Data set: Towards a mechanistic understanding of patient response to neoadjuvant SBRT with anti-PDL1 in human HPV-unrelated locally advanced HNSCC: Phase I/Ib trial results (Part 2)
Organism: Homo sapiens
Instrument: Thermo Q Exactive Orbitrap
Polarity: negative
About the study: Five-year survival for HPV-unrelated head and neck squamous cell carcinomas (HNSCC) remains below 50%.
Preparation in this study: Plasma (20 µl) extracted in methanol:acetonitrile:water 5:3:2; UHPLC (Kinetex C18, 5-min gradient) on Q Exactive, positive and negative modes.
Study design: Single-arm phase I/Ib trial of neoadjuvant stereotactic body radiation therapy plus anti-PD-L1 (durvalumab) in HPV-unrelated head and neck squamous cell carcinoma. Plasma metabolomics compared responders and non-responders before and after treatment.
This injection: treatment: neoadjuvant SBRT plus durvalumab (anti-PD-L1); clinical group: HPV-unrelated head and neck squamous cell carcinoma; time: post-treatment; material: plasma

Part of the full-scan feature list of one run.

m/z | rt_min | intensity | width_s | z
145.941 | 0.03 | 3.1e4 | 4 | -
146.937 | 0.04 | 1.8e5 | 8 | -
257.819 | 0.04 | 5.7e4 | 32 | -
255.822 | 0.04 | 5.5e4 | 30 | -
240.910 | 0.04 | 4.8e4 | 9 | -
218.959 | 0.04 | 2.7e4 | 8 | -
177.844 | 0.05 | 2.1e4 | 7 | -
259.816 | 0.05 | 1.7e4 | 32 | -
150.915 | 0.05 | 7.3e3 | 11 | -
103.919 | 0.05 | 1.6e4 | 8 | -
179.935 | 0.05 | 1.4e4 | 8 | -
198.808 | 0.05 | 7.0e3 | 3 | -
133.998 | 0.05 | 5.7e3 | 8 | -
204.903 | 0.05 | 5.2e3 | 6 | -
93.019 | 0.05 | 4.9e3 | 5 | -
187.928 | 0.05 | 4.7e3 | 3 | -
344.005 | 0.06 | 8.3e3 | 11 | -
150.924 | 0.07 | 5.9e3 | 3 | -
258.819 | 0.07 | 5.1e3 | 3 | -
167.056 | 0.08 | 4.6e3 | 5 | -
123.008 | 0.09 | 5.2e3 | 2 | -
196.905 | 0.09 | 4.9e3 | 3 | -
97.028 | 0.10 | 5.1e3 | 6 | -
113.925 | 0.10 | 4.5e3 | 6 | -
143.035 | 0.10 | 4.4e3 | 11 | -
188.948 | 0.11 | 5.4e3 | 4 | -
344.998 | 0.11 | 5.3e3 | 3 | -
199.921 | 0.11 | 4.4e3 | 5 | -
161.937 | 0.12 | 6.0e3 | 6 | -
126.934 | 0.12 | 4.8e3 | 6 | -
105.029 | 0.12 | 4.3e3 | 4 | -
91.029 | 0.13 | 1.6e5 | 6 | -
117.019 | 0.16 | 7.7e3 | 6 | -
150.001 | 0.16 | 5.4e3 | 5 | -
201.025 | 0.16 | 4.9e3 | 8 | -
198.808 | 0.16 | 4.0e3 | 4 | -
92.928 | 0.17 | 1.4e4 | 7 | -
166.025 | 0.17 | 4.7e3 | 7 | -
83.995 | 0.18 | 5.1e3 | 7 | -
150.946 | 0.20 | 7.3e3 | 24 | -
258.916 | 0.20 | 4.6e3 | 6 | -
440.860 | 0.20 | 4.3e3 | 4 | -
135.038 | 0.21 | 4.5e3 | 4 | -
318.929 | 0.22 | 8.8e3 | 25 | -
142.040 | 0.22 | 5.2e3 | 10 | -
100.014 | 0.23 | 5.2e3 | 5 | -
196.943 | 0.23 | 5.2e3 | 8 | -
288.936 | 0.27 | 9.0e3 | 21 | -
208.960 | 0.28 | 1.7e4 | 22 | -
144.998 | 0.28 | 1.5e4 | 20 | -
155.960 | 0.28 | 7.8e3 | 22 | -
197.903 | 0.28 | 7.5e3 | 9 | -
101.974 | 0.28 | 6.5e3 | 20 | -
260.941 | 0.28 | 6.2e3 | 4 | -
123.007 | 0.28 | 5.9e3 | 16 | -
290.775 | 0.28 | 5.1e3 | 11 | -
120.923 | 0.28 | 4.9e3 | 17 | -
158.977 | 0.29 | 2.0e5 | 27 | 1
91.029 | 0.29 | 1.5e5 | 9 | -
172.993 | 0.29 | 7.6e4 | 27 | 1
130.982 | 0.29 | 5.2e4 | 27 | -
92.928 | 0.29 | 2.0e4 | 9 | -
145.051 | 0.29 | 1.6e4 | 26 | -
148.949 | 0.29 | 1.5e4 | 18 | -
218.982 | 0.29 | 1.3e4 | 26 | -
176.951 | 0.29 | 9.1e3 | 22 | -
204.966 | 0.29 | 8.4e3 | 24 | -
102.987 | 0.29 | 8.2e3 | 27 | -
191.946 | 0.29 | 7.6e3 | 24 | -
161.937 | 0.29 | 7.1e3 | 12 | -
190.975 | 0.29 | 6.3e3 | 16 | -
145.922 | 0.29 | 6.2e3 | 5 | -
154.897 | 0.29 | 6.2e3 | 13 | -
130.050 | 0.29 | 6.0e3 | 16 | -
212.849 | 0.29 | 5.5e3 | 6 | -
292.891 | 0.29 | 5.2e3 | 9 | -
120.953 | 0.29 | 4.6e3 | 5 | -
159.978 | 0.29 | 2.1e4 | 27 | -
187.009 | 0.29 | 1.8e4 | 28 | -
276.919 | 0.29 | 1.1e4 | 20 | -
150.953 | 0.29 | 8.2e3 | 27 | -
228.964 | 0.29 | 7.0e3 | 9 | -
187.888 | 0.29 | 6.8e3 | 9 | -
203.990 | 0.29 | 6.4e3 | 21 | -
126.944 | 0.29 | 5.9e3 | 19 | -
134.071 | 0.29 | 5.9e3 | 12 | -
97.028 | 0.29 | 5.7e3 | 13 | -
100.925 | 0.29 | 5.2e3 | 3 | -
171.946 | 0.29 | 4.6e3 | 7 | -
162.954 | 0.29 | 4.6e3 | 7 | -
111.038 | 0.29 | 4.5e3 | 7 | -
176.959 | 0.30 | 1.5e4 | 26 | -
201.025 | 0.30 | 5.5e3 | 3 | -
196.854 | 0.30 | 5.5e3 | 10 | -
216.853 | 0.30 | 5.3e3 | 10 | -
344.998 | 0.30 | 4.4e3 | 9 | -
108.044 | 0.31 | 5.7e3 | 13 | -
180.972 | 0.31 | 5.6e3 | 15 | -
256.959 | 0.32 | 1.6e4 | 20 | -
171.955 | 0.32 | 5.6e3 | 7 | -
153.066 | 0.33 | 6.0e3 | 23 | -
203.947 | 0.33 | 5.6e3 | 3 | -
196.921 | 0.33 | 4.7e3 | 10 | -
131.035 | 0.34 | 1.4e4 | 8 | -
196.905 | 0.34 | 7.0e3 | 24 | -
231.123 | 0.34 | 6.4e3 | 6 | -
109.014 | 0.34 | 6.3e3 | 24 | -
166.025 | 0.34 | 4.9e3 | 3 | -
124.003 | 0.34 | 4.9e3 | 10 | -
304.914 | 0.35 | 1.7e4 | 23 | -
323.884 | 0.35 | 8.6e3 | 20 | -
180.939 | 0.35 | 6.2e3 | 22 | -
177.041 | 0.35 | 5.9e3 | 14 | -
294.940 | 0.35 | 5.5e3 | 8 | -
129.018 | 0.35 | 5.2e3 | 9 | -
226.965 | 0.36 | 8.6e3 | 28 | -
246.886 | 0.36 | 7.7e3 | 27 | -
131.983 | 0.36 | 7.7e3 | 24 | -
200.880 | 0.36 | 7.1e3 | 16 | -
173.117 | 0.36 | 5.5e3 | 20 | -
143.914 | 0.36 | 5.4e3 | 7 | -
124.893 | 0.36 | 5.0e3 | 7 | -
238.870 | 0.36 | 5.0e3 | 4 | -
126.864 | 0.36 | 4.8e3 | 13 | -
235.962 | 0.37 | 5.8e3 | 20 | -
91.029 | 0.38 | 1.5e5 | 5 | -
146.922 | 0.38 | 7.6e4 | 29 | -
194.923 | 0.38 | 2.5e4 | 24 | -
193.951 | 0.38 | 6.2e3 | 11 | -
108.936 | 0.38 | 5.8e3 | 14 | -
203.092 | 0.38 | 5.8e3 | 6 | -
100.924 | 0.38 | 5.6e3 | 3 | -
134.972 | 0.38 | 5.3e3 | 6 | -
93.946 | 0.38 | 4.5e3 | 4 | -
92.963 | 0.38 | 4.5e3 | 4 | -
91.930 | 0.39 | 3.3e4 | 24 | -
128.958 | 0.39 | 8.3e3 | 29 | -
167.045 | 0.40 | 6.1e3 | 17 | -
108.027 | 0.40 | 5.6e3 | 11 | -
100.014 | 0.41 | 5.6e3 | 14 | -
93.019 | 0.41 | 4.9e3 | 7 | -
88.039 | 0.41 | 5.7e3 | 5 | -
92.928 | 0.42 | 1.8e4 | 4 | -
149.936 | 0.43 | 7.9e4 | 26 | -
192.928 | 0.43 | 5.8e4 | 28 | -
131.035 | 0.43 | 1.2e4 | 3 | -
232.973 | 0.43 | 7.8e3 | 25 | -
183.897 | 0.43 | 5.9e3 | 17 | -
96.027 | 0.43 | 5.2e3 | 4 | -
126.934 | 0.43 | 4.9e3 | 4 | -
129.988 | 0.43 | 4.9e3 | 8 | -
152.885 | 0.43 | 4.7e3 | 4 | -
91.029 | 0.44 | 1.5e5 | 3 | -
163.951 | 0.44 | 2.8e4 | 26 | -
147.920 | 0.44 | 1.6e4 | 26 | -
99.007 | 0.44 | 1.5e4 | 3 | -
118.926 | 0.44 | 1.5e4 | 10 | -
162.967 | 0.44 | 1.5e4 | 21 | -
322.887 | 0.44 | 1.0e4 | 23 | -
261.914 | 0.44 | 8.8e3 | 17 | -
148.938 | 0.44 | 8.3e3 | 21 | -
154.946 | 0.44 | 7.2e3 | 19 | -
197.903 | 0.44 | 7.1e3 | 8 | -
235.973 | 0.44 | 6.6e3 | 23 | -
106.003 | 0.44 | 5.8e3 | 6 | -
178.858 | 0.44 | 5.7e3 | 5 | -
344.998 | 0.44 | 5.3e3 | 6 | -
203.946 | 0.44 | 4.8e3 | 4 | -
171.955 | 0.44 | 4.7e3 | 4 | -
193.926 | 0.45 | 5.5e4 | 24 | -
163.839 | 0.45 | 2.1e4 | 24 | -
243.909 | 0.45 | 1.5e4 | 26 | -
177.859 | 0.45 | 6.4e3 | 17 | -
127.872 | 0.45 | 6.3e3 | 17 | -
196.854 | 0.45 | 6.2e3 | 4 | -
185.154 | 0.45 | 5.7e3 | 6 | -
184.889 | 0.45 | 5.5e3 | 9 | -
91.920 | 0.45 | 5.4e3 | 5 | -
128.009 | 0.45 | 5.2e3 | 16 | -
154.897 | 0.45 | 5.1e3 | 6 | -
344.005 | 0.45 | 4.7e3 | 4 | -
121.941 | 0.46 | 6.8e3 | 22 | -
112.026 | 0.46 | 5.6e3 | 12 | -
145.923 | 0.46 | 4.7e3 | 8 | -
237.871 | 0.46 | 3.9e3 | 7 | -
138.889 | 0.47 | 7.1e3 | 27 | -
117.003 | 0.47 | 6.4e3 | 28 | -
167.833 | 0.47 | 6.1e3 | 21 | -
144.029 | 0.47 | 5.6e3 | 7 | -
212.849 | 0.47 | 5.5e3 | 5 | -
153.913 | 0.47 | 5.2e3 | 17 | -
165.836 | 0.47 | 1.8e4 | 23 | -
234.975 | 0.47 | 1.1e4 | 31 | -
227.201 | 0.47 | 7.1e3 | 5 | -
272.899 | 0.47 | 5.5e3 | 12 | -
183.102 | 0.47 | 5.5e3 | 13 | -
136.893 | 0.49 | 1.3e4 | 21 | -
222.955 | 0.49 | 5.2e3 | 5 | -
91.029 | 0.50 | 1.4e5 | 3 | -
148.918 | 0.50 | 3.1e4 | 26 | -
